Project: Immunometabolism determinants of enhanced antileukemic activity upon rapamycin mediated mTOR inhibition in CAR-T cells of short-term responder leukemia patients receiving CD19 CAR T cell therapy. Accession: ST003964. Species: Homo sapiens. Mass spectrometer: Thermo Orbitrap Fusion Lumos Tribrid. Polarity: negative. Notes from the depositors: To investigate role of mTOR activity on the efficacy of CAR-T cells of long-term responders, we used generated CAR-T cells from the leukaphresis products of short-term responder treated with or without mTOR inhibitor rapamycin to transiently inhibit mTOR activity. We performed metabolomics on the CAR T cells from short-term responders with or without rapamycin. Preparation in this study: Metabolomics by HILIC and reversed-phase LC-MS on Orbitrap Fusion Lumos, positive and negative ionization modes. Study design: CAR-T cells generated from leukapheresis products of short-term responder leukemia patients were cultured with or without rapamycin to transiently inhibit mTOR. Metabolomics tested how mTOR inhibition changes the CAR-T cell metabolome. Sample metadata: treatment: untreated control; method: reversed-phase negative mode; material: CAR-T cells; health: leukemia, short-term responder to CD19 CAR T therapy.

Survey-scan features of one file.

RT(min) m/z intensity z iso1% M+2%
1.64 243.0623 1.2e5 - - -
1.64 750.0321 1.1e5 - - -
1.64 790.0496 1.1e5 - - -
1.64 714.0560 1.1e5 - - -
1.64 489.9336 1.1e5 - - -
1.64 585.9737 1.1e5 - - -
1.64 812.0324 9.2e4 - - -
1.64 473.9273 8.1e4 - - -
1.64 535.9273 7.9e4 - - -
1.65 434.9443 5.6e5 1 45 29
1.65 506.8974 3.5e5 1 17 86
1.65 482.0308 3.1e5 - - -
1.65 746.0307 2.9e5 1 37 -
1.65 436.0514 2.4e5 - - -
1.65 463.9703 1.7e5 - - -
1.65 453.9887 1.7e5 - - -
1.65 782.0076 1.6e5 1 51 -
1.65 458.0332 1.5e5 - - -
1.65 134.0471 1.4e5 - - -
1.65 436.0255 1.4e5 - - -
1.65 490.9780 1.3e5 - - -
1.65 791.0953 1.3e5 - - -
1.65 503.9391 1.2e5 - - -
1.65 554.9030 1.1e5 - - -
1.65 496.9442 1.1e5 - - -
1.65 492.9028 1.1e5 - - -
1.65 510.8922 1.0e5 - - -
1.65 1017.1543 1.0e5 - - -
1.65 793.0442 9.7e4 - - -
1.65 1062.1638 9.5e4 - - -
1.65 419.9886 9.3e4 - - -
1.65 543.9568 9.2e4 - - -
1.65 1040.1820 8.6e4 - - -
1.65 439.9485 8.5e4 - - -
1.65 815.0255 8.2e4 - - -
1.65 731.0731 7.9e4 - - -
1.65 561.9000 7.7e4 - - -
1.65 493.9845 7.6e4 - - -
1.65 504.0128 7.5e4 - - -
1.65 211.0013 7.3e4 - - -
1.66 207.9311 7.1e5 - - -
1.66 198.9364 5.4e5 - - -
1.66 241.8921 4.3e5 - - -
1.66 485.9737 3.7e5 1 24 -
1.66 512.9600 3.6e5 1 32 -
1.66 190.9285 3.0e5 - - -
1.66 502.9315 2.2e5 - - -
1.66 146.9387 2.0e5 - - -
1.66 352.8532 1.8e5 - - -
1.66 174.9562 1.8e5 - - -
1.66 261.8509 1.7e5 - - -
1.66 368.0377 1.6e5 - - -
1.66 437.9511 1.6e5 - - -
1.66 233.9308 1.6e5 - - -
1.66 480.9493 1.2e5 - - -
1.66 534.0019 1.2e5 - - -
1.66 192.9288 1.0e5 - - -
1.66 430.0171 8.8e4 - - -
1.66 768.0120 8.7e4 - - -
1.66 518.9258 8.1e4 - - -
1.66 473.9997 8.1e4 - - -
1.66 744.9846 7.9e4 - - -
1.66 239.9031 7.9e4 - - -
1.66 169.8341 7.8e4 - - -
1.66 584.1544 7.5e4 - - -
1.66 146.9234 7.2e4 - - -
1.66 487.9508 7.2e4 - - -
1.66 229.8743 7.2e4 - - -
1.68 524.9759 8.2e4 - - -
1.68 196.0286 7.2e4 - - -
1.69 675.1216 6.7e5 1 21 -
1.69 709.1139 4.3e5 - - -
1.69 630.1130 4.2e5 1 20 -
1.69 633.2382 2.6e5 - - -
1.69 697.1036 1.9e5 - - -
1.69 465.9717 1.9e5 - - -
1.69 655.2200 1.7e5 - - -
1.69 652.0949 1.6e5 - - -
1.69 731.0954 1.6e5 - - -
1.69 354.1622 1.5e5 - - -
1.69 510.9806 1.4e5 - - -
1.69 1009.1642 1.3e5 - - -
1.69 706.0515 1.3e5 - - -
1.69 730.0895 1.1e5 - - -
1.69 601.0128 1.0e5 - - -
1.69 514.0840 9.5e4 - - -
1.69 546.9576 9.5e4 - - -
1.69 413.0372 9.2e4 - - -
1.69 432.9384 8.2e4 - - -
1.69 116.9313 7.5e4 - - -
1.69 762.0263 7.3e4 - - -
1.69 586.9762 7.3e4 - - -
1.70 406.0021 7.5e5 1 22 8
1.70 272.0888 7.0e5 1 10 -
1.70 196.1431 5.4e5 - - -
1.70 325.9910 5.3e5 1 16 -
1.70 338.0667 4.3e5 - - -
1.70 384.1516 3.5e5 - - -
1.70 322.1516 3.1e5 - - -
1.70 635.1426 2.9e5 1 32 -
1.70 429.1181 2.9e5 1 18 -
1.70 461.9748 2.8e5 1 26 -
1.70 666.0726 2.7e5 - - -
1.70 386.0172 2.5e5 - - -
1.70 613.1606 2.4e5 - - -
1.70 386.0999 2.3e5 1 22 -
1.70 471.0017 2.2e5 - - -
1.70 267.0655 1.8e5 - - -
1.70 760.0786 1.7e5 - - -
1.70 646.1706 1.7e5 - - -
1.70 406.1340 1.6e5 - - -
1.70 411.0399 1.6e5 - - -
1.70 448.0178 1.6e5 - - -
1.70 969.1848 1.6e5 1 42 -
1.70 288.0661 1.5e5 - - -
1.70 344.0326 1.4e5 - - -
1.70 144.9595 1.3e5 - - -
1.70 449.0201 1.3e5 - - -
1.70 657.1247 1.3e5 - - -
1.70 482.0097 1.3e5 - - -
1.70 168.0667 1.3e5 - - -
1.70 720.0606 1.3e5 - - -
1.70 615.2409 1.2e5 - - -
1.70 346.1300 1.1e5 - - -
1.70 805.0442 1.1e5 - - -
1.70 324.1487 1.0e5 - - -
1.70 266.9462 1.0e5 - - -
1.70 228.0486 9.6e4 - - -
1.70 395.9721 8.7e4 - - -
1.70 686.0865 8.4e4 - - -
1.70 388.0140 8.2e4 - - -
1.70 254.0784 8.1e4 - - -
1.70 439.0965 7.2e4 - - -
1.71 171.9470 6.0e5 - - -
1.71 187.0014 5.1e5 - - -
1.71 426.0360 4.3e5 1 15 -
1.71 239.9129 4.1e5 - - -
1.71 669.1351 3.5e5 1 20 -
1.71 313.0047 3.5e5 - - -
1.71 398.1885 3.4e5 1 15 -
1.71 145.0143 3.3e5 - - -
1.71 404.0537 3.3e5 - - -
1.71 173.9626 3.0e5 - - -
1.71 344.1337 3.0e5 - - -
1.71 427.9839 2.6e5 1 23 -
1.71 228.9423 2.5e5 - - -
1.71 504.9939 2.4e5 1 26 -
1.71 334.9866 2.0e5 - - -
1.71 691.1168 1.9e5 - - -
1.71 375.0628 1.8e5 1 27 24
1.71 351.9265 1.7e5 - - -
1.71 225.9152 1.6e5 - - -
1.71 698.0789 1.6e5 - - -
1.71 146.0459 1.6e5 - - -
1.71 396.0459 1.4e5 - - -
1.71 394.9647 1.4e5 - - -
1.71 506.9770 1.4e5 - - -
1.71 217.0121 1.3e5 - - -
1.71 241.9737 1.3e5 - - -
1.71 430.9419 1.3e5 - - -
1.71 460.0281 1.2e5 - - -
1.71 307.0349 1.2e5 - - -
1.71 329.9447 1.2e5 - - -
1.71 363.9916 1.1e5 - - -
1.71 356.9927 1.1e5 - - -
1.71 478.9470 1.1e5 - - -
1.71 234.9146 1.1e5 - - -
1.71 530.0566 1.1e5 - - -
1.71 388.8408 1.0e5 - - -
1.71 289.9263 9.9e4 - - -
1.71 440.0724 9.7e4 - - -
1.71 229.9525 9.3e4 - - -
1.71 420.1236 8.5e4 - - -
1.71 313.0519 8.3e4 - - -
1.71 232.9139 8.2e4 - - -
1.72 157.8631 6.7e5 - - -
1.72 384.0327 6.1e5 1 9 -
1.72 223.9181 4.9e5 - - -
1.72 159.8602 4.5e5 - - -
1.72 188.9495 4.3e5 - - -
1.72 268.9782 4.0e5 - - -
1.72 178.9205 3.9e5 - - -
1.72 343.9815 3.5e5 - - -
1.72 229.9723 3.3e5 - - -
1.72 187.9778 3.0e5 - - -
1.72 232.9755 2.9e5 - - -
1.72 259.8717 2.7e5 - - -
1.72 234.9758 2.5e5 - - -
1.72 123.9465 2.5e5 - - -
1.72 118.9269 2.5e5 - - -
1.72 267.9443 2.3e5 - - -
1.72 369.0217 2.1e5 - - -
1.72 217.8833 2.0e5 - - -
1.72 263.0085 1.8e5 - - -
1.72 420.0099 1.8e5 - - -
1.72 155.9521 1.7e5 - - -
1.72 227.9733 1.6e5 - - -
1.72 180.9209 1.5e5 - - -
1.72 269.0255 1.3e5 - - -
1.72 275.8893 1.3e5 - - -
